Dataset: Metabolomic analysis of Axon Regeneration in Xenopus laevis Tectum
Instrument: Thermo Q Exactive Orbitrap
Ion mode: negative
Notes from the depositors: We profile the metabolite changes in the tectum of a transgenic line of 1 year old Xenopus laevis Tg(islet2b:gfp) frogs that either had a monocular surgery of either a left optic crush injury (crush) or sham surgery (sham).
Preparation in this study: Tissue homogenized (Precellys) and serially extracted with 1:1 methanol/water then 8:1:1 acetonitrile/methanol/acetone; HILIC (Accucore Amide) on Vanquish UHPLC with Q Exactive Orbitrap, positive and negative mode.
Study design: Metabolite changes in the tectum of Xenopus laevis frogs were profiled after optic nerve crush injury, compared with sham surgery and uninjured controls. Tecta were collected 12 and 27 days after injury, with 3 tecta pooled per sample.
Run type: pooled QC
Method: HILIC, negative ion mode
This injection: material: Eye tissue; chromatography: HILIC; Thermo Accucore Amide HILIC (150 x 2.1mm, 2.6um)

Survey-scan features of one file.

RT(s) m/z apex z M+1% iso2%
777 221.8001 1.8e3 - - -
777 398.9513 1.7e3 - - -
777 223.7983 1.7e3 - - -
777 128.8770 1.4e3 - - -
777 242.9435 1.4e3 - - -
777 247.8901 1.3e3 - - -
777 185.8861 1.2e3 - - -
777 142.9743 1.0e3 - - -
777 217.9626 9.8e2 - - -
777 154.9179 8.4e2 - - -
777 238.8582 6.9e2 - - -
777 161.8750 6.6e2 - - -
777 195.9149 6.2e2 - - -
778 87.7093 8.8e2 - - -
780 441.6815 2.0e4 - - -
780 161.8416 2.0e4 - - -
780 439.6845 2.0e4 - - -
780 259.8163 1.9e4 - - -
780 128.9586 1.9e4 - - -
780 180.9724 1.8e4 1 4 -
780 166.8324 1.6e4 - - -
780 119.0339 1.5e4 - - -
780 93.0067 1.3e4 - - -
780 443.6785 1.1e4 - - -
780 223.8492 1.1e4 - - -
780 159.8444 1.1e4 - - -
780 94.9238 1.1e4 - - -
780 209.8334 1.0e4 - - -
780 381.1604 1.0e4 - - -
780 107.9927 9.7e3 - - -
780 158.9902 8.8e3 - - -
780 437.6874 8.2e3 - - -
780 94.9893 7.7e3 - - -
780 155.8733 7.0e3 - - -
780 257.0530 6.8e3 - - -
780 469.7128 6.5e3 - - -
780 203.7987 6.3e3 - - -
780 169.8732 6.1e3 - - -
780 200.1189 5.8e3 1 14 -
780 140.9118 5.6e3 - - -
780 148.0065 5.3e3 - - -
780 129.9747 5.0e3 - - -
780 467.7157 4.9e3 - - -
780 471.7097 4.7e3 - - -
780 119.9459 4.6e3 - - -
780 89.0232 4.2e3 - - -
780 196.9465 4.1e3 - - -
780 262.9763 3.9e3 - - -
780 256.8220 3.9e3 1 16 90
780 236.0959 3.8e3 - - -
780 138.8592 3.7e3 - - -
780 445.6756 3.7e3 - - -
780 383.1574 3.6e3 - - -
780 465.7189 3.3e3 - - -
780 173.0844 3.3e3 - - -
780 264.9346 3.3e3 - - -
780 179.8411 3.2e3 - - -
780 96.9864 3.0e3 - - -
780 206.9441 2.8e3 - - -
780 105.9593 2.6e3 - - -
780 126.9348 2.6e3 - - -
780 259.0500 2.4e3 - - -
780 90.9791 2.1e3 - - -
780 418.6057 2.1e3 - - -
780 284.0810 2.1e3 - - -
780 183.8890 2.1e3 - - -
780 116.9714 2.0e3 - - -
780 432.5825 1.9e3 - - -
780 416.6086 1.9e3 - - -
780 241.7579 1.9e3 - - -
780 157.8702 1.9e3 - - -
780 121.9430 1.7e3 - - -
780 154.8977 1.5e3 - - -
780 420.6026 1.4e3 - - -
780 172.9406 1.4e3 - - -
780 243.7552 1.3e3 - - -
780 225.8462 1.3e3 - - -
780 265.8511 1.2e3 - - -
780 239.7603 1.2e3 - - -
780 178.8147 1.2e3 - - -
780 192.0508 1.1e3 - - -
780 196.9153 1.1e3 - - -
780 227.8324 1.0e3 - - -
780 237.8613 9.9e2 - - -
780 789.3942 9.9e2 - - -
780 221.0527 9.5e2 - - -
780 156.8859 8.6e2 - - -
780 218.8004 8.5e2 - - -
780 252.9474 8.4e2 - - -
780 215.1380 8.3e2 - - -
780 208.8264 8.1e2 - - -
780 87.7138 7.9e2 - - -
780 262.9030 7.8e2 - - -
780 233.9182 7.5e2 - - -
780 239.8584 7.3e2 - - -
780 189.8608 6.7e2 - - -
780 635.7068 6.7e2 - - -
780 635.6902 5.1e2 - - -
781 156.0558 1.0e3 - - -
781 278.0732 8.6e2 - - -
781 155.8648 6.6e2 - - -
783 412.9670 9.1e2 - - -
783 208.9343 7.8e2 - - -
783 188.8803 6.1e2 - - -
783 208.9306 6.0e2 - - -
783 298.9432 5.9e2 - - -
785 123.9010 7.8e3 - - -
785 189.8575 7.1e3 - - -
785 125.8992 3.7e3 - - -
785 118.9297 3.6e3 - - -
785 88.0027 2.7e3 - - -
785 171.8703 2.5e3 - - -
785 182.8961 2.2e3 - - -
785 91.0254 1.5e3 - - -
785 137.0082 1.4e3 - - -
785 789.4126 1.4e3 - - -
785 75.0075 1.2e3 - - -
787 102.9557 1.5e4 - - -
787 92.9268 1.3e4 - - -
787 94.9239 9.4e3 - - -
787 94.9893 6.2e3 - - -
787 107.9927 5.5e3 - - -
787 263.1152 1.0e3 - - -
787 186.9176 8.1e2 - - -
787 156.8947 7.8e2 - - -
787 240.9287 6.0e2 - - -
790 789.3697 9.1e2 - - -
792 84.9499 2.0e4 - - -
792 81.9769 1.0e3 - - -
793 259.8164 1.3e4 - - -
793 128.9585 1.1e4 - - -
793 136.8609 9.1e3 - - -
793 135.9700 6.3e3 - - -
793 182.0219 3.9e3 - - -
793 162.8403 3.7e3 - - -
793 179.8413 2.9e3 - - -
793 195.8042 1.2e3 - - -
793 218.8169 9.0e2 - - -
798 174.8388 9.6e2 - - -
802 161.8415 1.6e4 - - -
802 80.9731 2.6e3 - - -
802 91.0050 9.8e2 - - -
804 84.9499 1.8e4 - - -
804 197.8023 4.6e3 - - -
804 281.8638 1.7e3 - - -
804 181.8992 1.6e3 - - -
804 249.9420 1.1e3 - - -
804 210.8419 8.9e2 - - -
804 293.0894 7.8e2 - - -
804 232.0042 7.3e2 - - -
805 159.8443 2.2e4 - - -
805 158.8459 2.2e4 - - -
805 441.6815 2.0e4 - - -
805 180.9724 2.0e4 - - -
805 439.6845 1.9e4 - - -
805 128.9585 1.7e4 - - -
805 123.9010 1.4e4 - - -
805 248.9605 1.3e4 - - -
805 127.0002 1.3e4 - - -
805 223.8492 1.3e4 - - -
805 163.8386 1.3e4 - - -
805 209.8334 1.1e4 - - -
805 443.6786 1.1e4 - - -
805 136.8609 1.1e4 - - -
805 140.9118 1.0e4 - - -
805 166.8324 9.5e3 - - -
805 437.6875 8.7e3 - - -
805 135.9700 8.7e3 - - -
805 186.1031 8.6e3 - - -
805 188.8970 8.6e3 - - -
805 203.7987 8.5e3 - - -
805 187.8604 8.5e3 - - -
805 469.7128 8.4e3 - - -
805 200.1188 7.7e3 - - -
805 256.8220 7.3e3 - - -
805 214.1346 7.3e3 - - -
805 142.9089 7.1e3 - - -
805 119.9459 7.1e3 - - -
805 190.8940 7.0e3 - - -
805 129.9748 6.9e3 - - -
805 253.8269 6.4e3 - - -
805 182.0219 6.3e3 - - -
805 467.7158 6.0e3 - - -
805 471.7098 5.7e3 - - -
805 194.9882 5.7e3 - - -
805 108.9008 5.5e3 - - -
805 155.8733 5.3e3 - - -
805 258.8191 5.3e3 - - -
805 125.8992 5.2e3 - - -
805 262.9764 5.1e3 - - -
805 179.8413 5.0e3 - - -
805 177.8441 4.8e3 - - -
805 169.8732 4.8e3 - - -
805 125.8981 4.5e3 - - -
805 138.8592 4.5e3 - - -
805 118.9297 4.4e3 - - -
805 166.8342 4.4e3 - - -
805 261.8134 4.2e3 - - -
805 179.9021 4.2e3 - - -
805 445.6756 4.1e3 - - -
805 150.8858 4.1e3 - - -
805 231.9315 3.8e3 - - -
805 166.8358 3.8e3 - - -
805 413.6502 3.7e3 - - -
805 330.9639 3.5e3 - - -
805 171.8703 3.4e3 - - -
805 465.7187 3.2e3 - - -
805 411.6532 3.1e3 - - -
805 167.8359 2.9e3 - - -
805 72.9418 2.8e3 - - -
805 157.8717 2.8e3 - - -
805 382.1636 2.8e3 - - -
805 182.9880 2.8e3 - - -
805 203.8439 2.7e3 - - -
805 121.9430 2.7e3 - - -
805 254.9972 2.4e3 - - -
805 156.0557 2.3e3 - - -
805 135.0749 2.1e3 - - -
805 265.8511 2.1e3 - - -
805 168.8313 2.1e3 - - -
805 217.8598 2.1e3 - - -
805 384.9358 2.0e3 - - -
805 279.8669 1.9e3 - - -
805 260.8163 1.9e3 - - -
805 434.5795 1.8e3 - - -
805 181.8367 1.8e3 - - -
805 161.8491 1.8e3 - - -
805 415.6473 1.8e3 - - -
805 116.9714 1.6e3 - - -
805 215.8682 1.6e3 - - -
805 416.6089 1.5e3 - - -
805 166.8599 1.4e3 - - -
805 229.8840 1.4e3 - - -
805 199.7983 1.4e3 - - -
805 215.0325 1.4e3 - - -
805 228.9027 1.3e3 - - -
805 239.7603 1.2e3 - - -
805 384.1609 1.2e3 - - -
805 174.8674 1.2e3 - - -
805 220.8139 1.1e3 - - -
805 209.0039 1.1e3 - - -
805 194.1029 1.0e3 - - -
805 181.8385 9.6e2 - - -
805 217.8653 9.2e2 - - -
805 225.7957 8.8e2 - - -
805 294.9824 7.8e2 - - -
805 146.8659 7.1e2 - - -
805 145.0497 7.0e2 - - -
805 230.8998 6.9e2 - - -
805 226.8161 6.8e2 - - -
805 414.9252 5.3e2 - - -
807 87.7114 1.0e3 - - -
811 136.8907 2.6e3 - - -
811 172.0917 1.3e3 - - -
816 91.0008 2.8e3 - - -
817 161.8415 2.0e4 - - -
817 198.8080 1.7e4 1 13 -
817 159.8444 1.7e4 - - -
817 180.9724 1.6e4 - - -
817 439.6845 1.3e4 - - -
817 123.9010 1.2e4 - - -
817 223.8493 9.6e3 - - -
817 127.0003 8.9e3 - - -
817 163.8385 8.9e3 - - -
817 136.8610 7.7e3 - - -
817 443.6786 7.5e3 - - -
817 256.8220 7.0e3 - - -
817 166.8324 6.5e3 - - -
817 108.9008 5.9e3 - - -
817 437.6877 5.5e3 - - -
817 469.7129 4.8e3 - - -
817 125.8992 4.7e3 - - -
817 258.8192 4.2e3 - - -
817 189.9310 4.0e3 - - -
817 146.9650 3.9e3 - - -
817 189.8575 3.8e3 - - -
817 138.8592 3.6e3 - - -
817 150.8858 3.5e3 - - -
817 196.9465 3.3e3 - - -
817 262.9763 3.1e3 - - -
817 179.8414 2.9e3 - - -
817 174.9554 2.8e3 - - -
817 238.9316 2.7e3 - - -
817 231.9315 2.7e3 - - -
817 203.8440 2.0e3 - - -
817 203.9467 2.0e3 - - -
817 415.6473 1.9e3 - - -
817 267.8483 1.8e3 - - -
817 422.2305 1.7e3 - - -
817 281.8639 1.6e3 - - -
817 432.5826 1.5e3 - - -
817 105.9593 1.4e3 - - -
817 154.8977 1.4e3 - - -
817 156.0557 1.2e3 - - -
817 436.5767 1.1e3 - - -
817 154.9179 1.1e3 - - -
817 237.8613 1.1e3 - - -
817 185.8861 1.0e3 - - -
817 277.1308 9.7e2 - - -
817 418.6054 9.3e2 - - -
817 247.8902 8.8e2 - - -
817 91.8760 8.6e2 - - -
817 191.8580 8.3e2 - - -
817 299.8664 7.6e2 - - -
817 447.6728 7.5e2 - - -
817 84.9571 6.8e2 - - -
819 92.9268 2.0e4 - - -
819 128.9586 1.6e4 - - -
819 102.9556 1.6e4 - - -
819 94.9239 1.2e4 - - -
819 119.0339 9.1e3 - - -
819 188.8969 6.3e3 - - -
819 94.9893 6.1e3 - - -
819 135.9700 4.8e3 - - -
819 118.9297 4.4e3 - - -
819 170.9435 4.3e3 - - -
819 169.8732 4.0e3 - - -
819 89.0232 2.3e3 - - -
819 88.0028 2.3e3 - - -
819 134.8629 2.2e3 - - -
819 96.9589 2.2e3 - - -
819 96.9864 2.0e3 - - -
819 120.9267 2.0e3 - - -
819 265.8512 2.0e3 - - -
819 96.9209 1.9e3 - - -
819 130.9556 1.8e3 - - -
819 473.7070 1.4e3 - - -
819 182.8995 1.2e3 - - -
819 172.8705 1.0e3 - - -
819 305.9635 9.8e2 - - -
819 168.8569 9.2e2 - - -
819 218.8169 7.6e2 - - -
819 197.7781 7.4e2 - - -
819 212.8390 7.2e2 - - -
819 210.9623 6.4e2 - - -
819 117.0184 6.1e2 - - -
821 91.0078 8.3e2 - - -
821 142.8957 7.6e2 - - -
821 87.7101 6.4e2 - - -
821 257.0468 5.4e2 - - -
823 140.9118 8.1e3 - - -
823 197.8028 5.3e3 - - -
823 413.6503 2.0e3 - - -
823 158.9379 1.4e3 - - -
823 172.0819 1.0e3 - - -
823 112.9825 1.0e3 - - -
823 400.9097 8.5e2 - - -
823 87.7121 8.2e2 - - -
823 112.8951 7.1e2 - - -
823 276.9919 6.9e2 - - -
823 346.9378 6.7e2 - - -
823 135.0190 6.4e2 - - -
823 195.8836 6.4e2 - - -
823 198.8709 6.3e2 - - -
824 159.8686 4.7e2 - - -
826 182.0219 5.6e3 - - -
826 211.0584 7.6e2 - - -
826 82.9517 6.6e2 - - -
826 170.8324 4.9e2 - - -
828 240.9287 9.4e2 - - -
828 178.8147 7.7e2 - - -
829 87.7054 5.2e2 - - -
831 135.8937 2.2e3 - - -
831 249.0993 1.0e3 - - -
831 342.6808 6.9e2 - - -
831 145.9227 5.9e2 - - -
831 195.7370 5.8e2 - - -
831 177.9050 4.9e2 - - -
833 188.8969 1.7e4 - - -
835 198.8079 1.2e4 - - -
835 190.8940 1.1e4 - - -
835 136.8907 9.2e3 - - -
835 140.9118 8.5e3 - - -
835 167.8359 7.3e3 - - -
835 316.9481 3.7e3 - - -
835 282.0674 2.7e3 - - -
835 165.9849 2.0e3 - - -
835 104.9527 1.8e3 - - -
835 87.7102 1.5e3 - - -
835 789.3692 1.3e3 - - -
835 174.8388 1.3e3 - - -
835 423.2075 1.0e3 - - -
835 132.9224 9.8e2 - - -
835 391.1893 9.8e2 - - -
835 196.0377 8.8e2 - - -
835 326.0581 8.4e2 - - -
835 110.9989 5.6e2 - - -
835 171.8598 5.1e2 - - -
835 143.0219 5.0e2 - - -
836 164.8360 1.3e4 - - -
836 194.0165 7.8e2 - - -
841 128.9585 2.0e4 - - -
841 94.9239 1.6e4 - - -
841 93.0067 1.3e4 - - -
841 107.9927 1.1e4 - - -
841 94.9893 9.8e3 - - -
841 158.9902 9.5e3 - - -
841 197.8023 4.4e3 - - -
841 88.0027 3.7e3 - - -
841 96.9864 3.6e3 - - -
